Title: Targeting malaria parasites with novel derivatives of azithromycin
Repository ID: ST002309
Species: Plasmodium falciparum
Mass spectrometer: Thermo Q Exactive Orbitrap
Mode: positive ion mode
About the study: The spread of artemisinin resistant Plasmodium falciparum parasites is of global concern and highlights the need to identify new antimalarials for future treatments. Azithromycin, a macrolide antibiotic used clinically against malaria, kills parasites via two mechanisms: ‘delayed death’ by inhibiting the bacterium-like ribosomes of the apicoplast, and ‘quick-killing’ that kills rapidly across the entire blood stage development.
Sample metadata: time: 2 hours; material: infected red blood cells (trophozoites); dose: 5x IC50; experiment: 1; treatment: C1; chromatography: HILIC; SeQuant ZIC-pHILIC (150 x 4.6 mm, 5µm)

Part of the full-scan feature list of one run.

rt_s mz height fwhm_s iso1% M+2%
313 268.190 8.2e4 9 - -
313 85.101 2.9e4 12 - -
313 87.076 2.5e4 8 - -
314 249.185 1.5e5 190 - -
314 423.410 9.7e4 6 - -
314 423.237 9.2e4 23 - -
314 285.278 6.0e4 16 - -
314 632.524 3.8e4 6 - -
314 128.070 3.4e4 6 - -
314 160.097 3.2e4 17 - -
315 128.949 2.9e4 18 - -
315 174.149 2.6e4 9 - -
316 603.535 5.7e4 6 - -
317 584.525 5.8e4 15 - -
318 87.400 1.0e5 12 - -
318 393.223 6.2e4 11 - -
318 235.154 6.0e4 9 - -
318 229.154 5.6e4 12 - -
319 530.282 6.7e4 21 - -
319 235.080 3.1e4 7 - -
320 617.510 1.7e5 36 - -
320 214.100 6.9e4 39 - -
320 211.083 3.2e4 6 - -
320 832.590 2.9e4 13 - -
320 432.237 2.7e4 7 - -
321 812.672 6.1e4 17 - -
321 93.957 6.1e4 7 - -
321 282.279 3.1e4 18 - -
322 417.810 9.2e4 28 - -
322 730.535 6.5e4 10 - -
322 794.567 5.1e4 5 - -
322 831.604 4.8e4 23 - -
322 759.637 2.6e4 25 - -
322 212.936 2.5e4 7 - -
323 645.539 7.0e4 17 - -
323 603.535 2.9e4 14 - -
324 423.391 6.5e4 17 - -
324 423.220 5.7e4 21 - -
324 658.539 4.9e4 21 - -
324 190.107 4.5e4 20 - -
